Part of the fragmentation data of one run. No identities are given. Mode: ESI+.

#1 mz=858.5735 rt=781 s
101.9838 75
101.9910 83
128.9533 206
145.0465 85
164.8567 84
167.0403 80
176.7972 92
184.0731 999
193.2018 93
214.0208 95
307.7658 104
358.1855 98
381.8922 94
383.7355 103
427.8334 97
532.8153 98
615.3688 94
621.9353 124
674.9110 89
738.5502 300
748.3762 90
767.1388 103

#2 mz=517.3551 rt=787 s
123.0987 63
313.1788 64
374.2918 57
399.0733 62
403.0839 74
417.2747 77
419.3804 71
431.9741 231
432.8964 190
435.0674 275
435.8889 92
440.8336 57
443.3703 76
444.4323 61
457.2121 195
459.0871 281
467.5316 61
473.0125 90
485.4305 142
499.5140 999
500.3790 108
501.1165 103

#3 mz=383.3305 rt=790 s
107.1260 53
157.0968 175
161.1184 49
163.1912 80
173.0085 61
175.1130 72
201.1316 50
213.0850 44
225.2736 67
227.2172 50
231.1468 49
247.1871 177
253.1532 51
257.2377 47
271.2384 72
295.1392 47
301.1145 80
309.2414 67
323.2066 127
324.9232 101
365.2925 999
366.3095 101

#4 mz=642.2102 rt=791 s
99.0825 44
221.0831 52
222.8798 46
223.0632 168
237.0792 465
266.9960 66
281.0510 172
285.0089 191
297.0847 47
299.0614 188
341.0168 131
355.0702 999
359.0288 118
365.2850 38
420.1177 40
429.0923 55
481.9000 47

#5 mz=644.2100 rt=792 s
223.0936 91
225.0252 42
355.0930 126
356.1295 58
357.1144 162
371.0850 147
372.1071 105
373.2089 273
445.1148 76
446.1332 54
447.1247 234
579.2720 39
593.3528 31
594.2798 171
595.1223 999
609.1263 186

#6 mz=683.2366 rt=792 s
340.2723 129
367.4177 139
368.8511 101
407.2665 119
465.7454 90
483.1661 106
493.3488 82
494.3431 127
518.4535 140
583.5193 150
594.9248 130
595.9225 154
598.5292 297
601.4080 341
625.5056 999
638.8659 115
647.4828 277
654.4421 103
665.3451 246
673.4429 190
674.3670 238
675.0892 213

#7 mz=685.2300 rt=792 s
327.3581 176
340.9174 214
378.0468 113
378.8395 167
397.1822 170
457.3377 118
468.4766 355
475.2410 110
560.5316 260
579.2791 180
593.3375 182
597.0654 466
600.2668 203
602.9653 653
609.3387 307
625.6211 262
626.5945 237
627.5211 999
639.5480 227
645.5438 133
667.4244 453
668.6339 477

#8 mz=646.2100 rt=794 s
223.2011 91
224.0839 40
225.0907 53
355.2720 34
356.2376 43
357.1356 119
358.1745 113
359.1755 117
371.1886 38
372.2467 56
373.1708 266
374.2228 175
375.2018 156
447.4532 86
448.2041 89
449.1869 109
563.5476 35
596.1373 156
597.1757 999
611.2580 195
628.6525 35
629.5839 37

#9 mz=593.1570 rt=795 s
355.0049 999
371.1695 110
507.9327 68
511.0894 70
533.2216 77
535.4567 52
557.6494 32
574.5350 50
575.4818 99
577.0219 122
584.9573 46

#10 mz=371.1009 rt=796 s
128.9537 32
149.0448 48
266.9991 328
281.0508 72
285.0096 999
299.0613 55
339.0378 37
355.0699 668

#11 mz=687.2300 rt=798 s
417.2691 136
432.0561 136
456.4314 133
463.1050 116
515.4905 433
541.1286 121
561.3460 117
599.6452 258
600.4586 214
601.8481 698
602.8763 632
605.0912 467
625.1597 181
626.4655 224
627.3919 999
628.3472 533
629.4910 781
637.7997 156
643.3323 141
656.3536 280
657.8544 268
669.5768 849

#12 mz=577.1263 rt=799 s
221.1037 323
239.1604 132
265.3070 120
279.2560 324
280.2524 192
281.1150 134
295.3073 52
299.1061 114
355.1878 393
415.1088 185
435.3534 45
441.1478 41
489.1659 75
492.0977 114
495.1407 97
517.3517 185
519.4521 112
531.5405 50
541.6021 130
558.6670 403
559.5378 999
560.5864 693

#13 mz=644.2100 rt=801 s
223.1466 34
225.1162 37
355.1531 124
356.0882 53
357.1838 232
371.0883 176
372.2226 136
373.2381 175
445.3368 51
446.2029 38
447.1479 202
559.0112 32
579.2319 31
594.0446 83
595.1208 999
609.3003 125

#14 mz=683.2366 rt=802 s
400.0438 77
410.4323 83
437.0113 43
493.4750 132
511.3274 51
549.4584 67
551.3311 45
558.3369 140
569.5329 44
580.3088 80
594.9191 187
597.4415 140
598.9560 79
600.7256 46
601.4985 140
612.7724 54
622.0583 73
625.4003 999
644.9464 71
664.5377 120
666.3617 70
674.0311 117

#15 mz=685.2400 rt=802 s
341.8963 183
385.1540 179
402.3332 278
429.1722 401
430.2264 258
570.5803 219
582.6951 218
593.3179 245
594.9619 185
597.2952 193
600.3463 251
602.3447 170
603.5176 370
621.0088 167
625.4649 698
626.7603 880
627.5472 999
645.3918 278
646.9219 274
666.7725 146
667.5961 521
668.6523 410

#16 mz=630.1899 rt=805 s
104.1068 84
128.9534 41
223.0638 376
225.0427 156
266.9989 90
281.0509 237
285.0096 261
299.0613 228
341.0200 46
355.0697 999
359.0289 60
371.1012 33
570.3605 201
571.3636 33

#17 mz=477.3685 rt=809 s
128.9942 115
333.2603 84
361.3823 94
392.1625 79
392.9985 479
394.3574 95
394.9830 246
395.9835 91
401.3172 86
403.2141 89
417.2992 274
418.1643 251
419.2371 333
432.0655 112
433.0219 166
435.0624 145
456.8351 107
459.2271 999
460.2600 510
461.2508 76
468.3689 125
469.4346 88

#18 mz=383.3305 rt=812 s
107.0768 82
109.1277 69
137.0668 47
157.1582 113
163.1711 87
175.0842 52
229.0061 53
239.2592 84
243.1806 51
253.3026 52
269.2419 44
271.2773 111
295.3074 52
299.0654 55
301.1427 91
323.3662 86
325.3609 43
327.3016 50
341.3038 53
355.4199 47
365.3112 999
366.3191 117

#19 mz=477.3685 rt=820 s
279.1812 80
316.2018 176
341.2831 73
363.4351 67
369.0613 154
385.3300 134
386.1394 570
392.1032 163
392.8782 445
395.9605 81
403.3391 70
409.0996 92
417.2044 341
418.1536 157
419.2999 351
421.3064 99
431.5254 86
435.1697 134
441.4781 186
459.3753 999
460.2834 386
469.0462 167

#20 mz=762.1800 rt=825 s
147.0660 133
149.0448 590
167.0555 153
178.9691 42
184.0727 200
221.0848 238
225.0431 77
239.0946 102
281.0486 46
299.0597 94
309.6982 42
313.8554 43
355.0717 78
400.9843 191
415.0396 67
418.9944 51
430.9702 48
460.9525 260
534.9703 999
538.1287 40
636.0148 44
707.0930 44

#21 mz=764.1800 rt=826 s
712.0853 38
713.0963 337
728.4122 153
729.1062 999

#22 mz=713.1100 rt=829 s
221.1528 224
357.0697 74
416.1550 57
417.0435 100
439.4064 66
488.9990 161
489.9944 62
491.0404 260
537.0300 86
550.3242 150
551.0168 393
623.1580 62
624.0907 195
625.0690 999
627.5279 513
628.5338 411
653.1856 132
654.5746 70
655.5157 57
677.4764 64
694.5107 67
695.6027 78

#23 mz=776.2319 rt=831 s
149.0448 121
184.0731 33
221.0853 30
223.0636 202
225.0425 128
266.9988 73
281.0510 266
285.0096 261
299.0615 265
341.0180 289
355.0699 999
359.0286 297
371.1021 57
415.0386 66
429.0879 91

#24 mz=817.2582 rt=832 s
282.9342 999
535.3973 275
557.4047 260

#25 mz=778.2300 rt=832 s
149.0443 294
223.0638 370
225.0433 181
266.9998 107
281.0504 372
282.0533 102
283.0477 178
285.0098 418
286.0111 169
287.0070 194
299.0606 426
300.0628 131
301.0567 161
341.0168 326
342.0185 227
343.0166 281
355.0697 999
356.0705 455
357.0675 771
359.0277 349
360.0261 106
361.0265 301

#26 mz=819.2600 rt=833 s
282.9632 999
283.9412 274
285.1144 67
374.9547 50
467.0007 35
508.0298 34
535.5478 125
536.5736 233
537.5857 65
557.3286 30
558.4515 139
559.3990 93
576.4421 63
597.9063 40
610.5640 100
737.1620 42
759.4514 42
760.7968 41
775.0117 40
790.0883 35

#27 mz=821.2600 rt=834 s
233.0909 103
269.0806 182
339.3628 88
375.2239 346
377.0223 291
503.3332 118
557.5680 148
559.5330 397
573.2570 108
638.6749 112
677.2480 245
685.0938 82
701.6078 75
719.3809 187
725.4413 186
736.4980 196
739.1069 108
744.3370 96
761.6599 387
762.4962 999
777.6683 153
803.2847 460

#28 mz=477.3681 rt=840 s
193.1493 79
304.7830 109
341.0859 84
359.4266 154
360.9440 76
376.0832 95
392.0912 297
392.9872 149
394.9832 118
409.4526 116
415.3289 103
416.0953 94
417.1596 256
418.1814 348
419.4872 282
421.1150 124
435.8413 90
441.5417 257
442.6758 75
445.3632 167
459.3252 999
460.3797 739

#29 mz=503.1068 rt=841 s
128.9538 289
147.0654 116
149.0449 699
167.0560 124
221.0837 158
236.2350 62
240.8725 45
248.7249 44
261.0190 48
262.9757 47
264.2686 999
265.2729 98
280.2614 61
281.0511 543
282.2428 48
299.0609 547
326.9661 150
338.9639 59
341.0171 122
344.9764 387
359.0286 105
415.0363 360

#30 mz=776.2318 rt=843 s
149.0447 130
184.0734 296
223.0631 191
225.0425 117
261.0225 47
266.9991 81
281.0511 310
285.0096 359
299.0611 240
306.2287 64
341.0172 315
355.0694 999
359.0285 266
371.0978 55
372.1385 37
382.3929 42
415.0342 55
429.0882 100
439.2774 49
553.1904 42
559.8809 45

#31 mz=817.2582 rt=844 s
184.1626 82
283.0535 999
364.2943 103
479.1785 124
496.4169 379
497.3847 164
526.4128 121
535.5312 218
557.4139 393
576.2226 226
594.6961 83
632.1723 82
645.6265 91
695.6095 203
696.9214 194
697.6738 261
698.6682 125
732.5463 119
756.8522 182
786.1720 82
799.8301 295
809.1967 107

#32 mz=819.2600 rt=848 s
184.1298 210
283.0457 999
284.0994 545
285.1781 212
380.2714 240
481.3538 170
537.5352 416
558.4366 234
559.5623 212
589.3644 155
695.6543 173
699.6569 313
703.3902 197
734.1646 493
737.3665 878
759.2044 902
760.5699 762
761.5622 370
775.1155 158
776.9694 179
789.3127 202
801.7897 566

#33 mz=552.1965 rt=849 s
128.9536 115
200.0151 57
223.0637 357
237.0796 100
281.0510 249
285.0107 210
299.0625 181
299.9076 52
312.7065 58
331.8049 60
341.0172 150
355.0701 999
359.0297 87

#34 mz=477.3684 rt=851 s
129.0617 199
135.1583 155
337.2183 105
361.2453 171
392.2110 190
393.0422 296
394.8390 307
395.9929 263
399.1295 209
409.3091 176
417.2336 181
418.9930 422
420.0654 86
435.3961 152
437.2700 120
441.2910 125
445.2908 242
447.3253 101
459.3491 999
460.2685 697
461.1687 352
468.8578 119

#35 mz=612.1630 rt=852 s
147.0657 166
149.0449 999
167.0555 178
221.0845 113
223.0638 91
225.0432 40
239.0951 46
281.0511 162
299.0616 160
341.0179 105
355.0700 160
359.0284 103
400.9846 360
418.9956 140
458.9721 86
475.0036 316

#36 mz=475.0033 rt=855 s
149.1492 92
150.1236 66
236.1725 190
256.0852 110
355.2025 89
358.2693 124
387.2112 72
390.0147 230
390.9175 89
393.0157 257
401.0207 76
415.1575 358
416.9910 459
418.1578 192
419.3350 437
443.3826 97
446.2123 121
456.3165 165
457.3841 529
458.8737 999
460.0003 333
465.7662 87

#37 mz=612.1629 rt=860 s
91.0568 32
147.0658 147
149.0449 999
167.0556 159
221.0850 122
223.0639 384
225.0430 142
239.0951 37
281.0511 403
285.0095 55
299.0616 344
341.0173 95
355.0702 520
359.0287 104
400.9850 348
418.9954 115
458.9744 83
475.0038 310

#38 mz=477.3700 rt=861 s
128.9535 999
148.1841 126
164.9207 194
211.2374 137
211.9201 121
270.8925 112
308.9363 146
310.9052 265
324.7078 109
357.1455 207
431.1005 127
471.3728 148
473.8701 137

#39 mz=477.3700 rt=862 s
128.9852 215
337.0329 190
347.2586 221
357.0521 180
390.2473 182
392.0344 502
393.0183 622
394.9096 274
401.1364 188
409.4305 226
417.1777 594
418.3792 299
419.1789 513
432.9771 261
441.4037 260
445.4478 275
458.7400 220
459.4501 519
460.3181 957
461.1003 467
469.3551 288
477.3638 999

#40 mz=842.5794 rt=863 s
184.0273 58
485.1172 60
659.7553 48
688.1794 51
695.5549 49
697.5379 67
757.5132 999
758.5600 49
759.7769 131
760.5595 199
768.6013 43
771.4893 44
780.7040 61
781.5671 47
782.5203 141
783.5142 222
784.6273 302
798.1336 45
806.5564 44
816.5814 56
824.5576 420
825.5412 42

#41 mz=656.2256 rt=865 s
355.1288 477
371.2482 201
383.2791 107
428.9620 115
445.2507 111
467.5516 311
521.3058 91
556.2180 96
558.6119 106
564.4501 120
570.8257 133
571.6416 378
573.7131 118
574.9562 230
591.6871 125
593.1329 999
596.5512 149
598.4120 114
612.3464 221
638.5022 270
639.4445 425
648.0090 94

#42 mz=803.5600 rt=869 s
184.0737 94
219.1744 999
220.1778 779
221.1808 148

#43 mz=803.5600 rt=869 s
203.1117 53
204.1915 34
219.1149 999
220.1233 756
221.1058 177
729.6262 39
730.4934 99
784.8740 45
785.8366 133
786.4884 387

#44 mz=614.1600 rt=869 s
103.0981 109
223.0640 961
225.0580 329
226.0434 195
227.0394 165
229.1607 104
241.1745 103
281.0507 518
282.0535 268
283.0479 488
297.1706 103
299.0612 604
300.0614 161
301.0582 447
355.0705 448
356.0706 384
357.0680 999
375.3999 113
424.9987 116
498.9641 134
554.3622 148
567.2551 126

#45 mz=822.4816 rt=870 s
184.0732 43
219.1732 12
330.1061 52
386.1407 21
548.2733 118
565.9280 10
604.3333 81
639.4875 22
766.4401 327
822.4872 999

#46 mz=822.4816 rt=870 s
386.1732 46
548.2678 108
604.4020 484
737.4456 34
740.5931 36
762.6436 50
763.5832 125
766.4593 999

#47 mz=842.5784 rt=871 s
624.2756 480
644.7827 321
666.4855 118
679.2844 356
690.8317 357
695.5170 129
706.7402 144
713.7508 212
758.0217 643
760.8757 265
782.3826 999
783.8020 757
784.6165 541
798.2065 378
824.6879 256

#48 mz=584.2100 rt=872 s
237.0793 999
238.0796 350
239.0759 581
311.0985 41
313.0956 54

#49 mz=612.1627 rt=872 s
149.0449 66
207.0302 67
221.1048 35
223.0637 680
225.0425 251
266.9987 39
281.0509 583
285.0115 88
297.0815 83
299.0615 592
351.9164 43
355.0698 999
359.0266 33
464.4363 32
480.9802 31
553.3659 110

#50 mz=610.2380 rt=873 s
128.9537 363
149.0453 360
149.0969 281
221.0859 259
225.2348 146
226.8156 143
281.0483 204
285.0070 174
289.7990 149
299.0608 375
303.8099 143
309.1214 142
353.9501 142
355.0703 999
395.3789 146
415.0302 183
467.4684 143
471.3040 163
473.5248 160
474.0269 136
507.1884 152
589.0623 147

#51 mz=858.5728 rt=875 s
456.3067 118
516.6884 158
597.4404 164
640.4327 241
688.3192 177
718.8278 175
741.8600 121
756.9567 188
773.5522 999
775.2957 168
776.5101 525
777.5535 144
784.4201 176
796.7329 108
797.8438 149
798.5803 234
799.6638 720
800.5933 521
808.6281 118
814.0880 117
840.6685 343
856.2468 116

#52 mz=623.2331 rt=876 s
130.8818 101
143.0734 115
145.0527 102
157.0342 90
159.0096 143
169.0977 91
171.0345 117
172.9846 85
180.9935 83
199.1195 88
201.1421 100
211.0360 112
213.2122 108
225.1702 93
239.1846 171
293.1475 105
313.2236 999
337.2083 225
367.1763 190
533.5079 251
541.0345 118
605.4625 133

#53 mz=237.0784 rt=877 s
118.0486 34
138.1790 80
139.1827 170
145.1127 45
151.1940 58
163.2086 103
178.8853 192
180.1257 52
219.2654 999
220.2043 85

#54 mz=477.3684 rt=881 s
128.9374 76
358.2375 81
365.2044 73
389.3165 125
390.2911 83
392.0334 134
392.9600 218
395.0104 203
403.3750 344
409.4407 68
417.2527 151
419.1895 277
420.1558 125
421.2676 67
422.3865 70
431.4124 72
432.8229 68
441.3879 140
445.3823 999
459.3127 590
460.2121 405
468.9647 67

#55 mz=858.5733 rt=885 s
184.1221 135
515.6586 142
534.5336 123
604.6194 140
696.7973 220
703.6928 115
755.3975 241
773.4257 637
774.5052 258
776.3497 696
777.3796 223
784.7323 124
797.7279 321
798.8333 324
799.6246 516
800.6136 785
813.5311 232
814.3416 118
822.5831 171
828.3619 111
840.5971 999
841.6418 155

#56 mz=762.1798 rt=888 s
128.9529 123
149.0448 320
150.8602 74
184.0733 999
185.0770 107
221.0835 121
243.2891 60
255.2503 62
302.7954 55
302.8209 58
416.1846 89
431.3163 70
460.4531 92
460.9466 211
463.3349 61
478.4610 103
534.9699 750
638.5615 84
703.4150 88

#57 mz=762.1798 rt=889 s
655.0388 160
727.0609 136
743.7933 80
745.0594 999

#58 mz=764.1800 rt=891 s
656.3118 47
657.1525 174
713.1683 45
728.4990 48
729.1740 162
745.1398 46
746.5510 402
747.2156 999

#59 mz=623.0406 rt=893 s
147.0657 47
149.0450 318
167.0556 45
221.0835 33
400.9854 98
418.9924 35
460.9512 54
534.9703 999

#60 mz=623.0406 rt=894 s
313.3479 33
400.9776 150
460.9837 85
534.9918 999
536.0543 100
538.0972 31
541.2603 68
604.5708 63
605.4222 78

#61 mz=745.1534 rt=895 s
184.0906 346
387.3411 139
388.3957 243
417.2629 225
418.3082 347
461.3568 178
561.6940 168
623.0205 396
655.1757 999
660.2051 181
662.6871 243
663.5356 237
684.1145 139
685.0350 361
685.6926 957
686.5399 461
687.4382 406
697.1579 157
711.1609 457
727.2705 999
728.9742 132
736.4658 161

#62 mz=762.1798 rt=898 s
655.0012 147
711.1621 40
727.0732 273
743.2377 47
744.9511 999
745.7355 30

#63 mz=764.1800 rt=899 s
490.9745 53
581.2589 34
639.6181 53
657.2161 153
704.5483 71
705.7364 34
713.0936 56
728.6199 81
729.2642 326
745.6898 105
747.0508 999

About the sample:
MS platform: LTQ Velos ETD
Study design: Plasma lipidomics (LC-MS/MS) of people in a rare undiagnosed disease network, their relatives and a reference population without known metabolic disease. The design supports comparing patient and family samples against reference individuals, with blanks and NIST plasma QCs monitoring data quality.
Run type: pooled QC
Method: LC-MS/MS lipidomics positive mode
Title: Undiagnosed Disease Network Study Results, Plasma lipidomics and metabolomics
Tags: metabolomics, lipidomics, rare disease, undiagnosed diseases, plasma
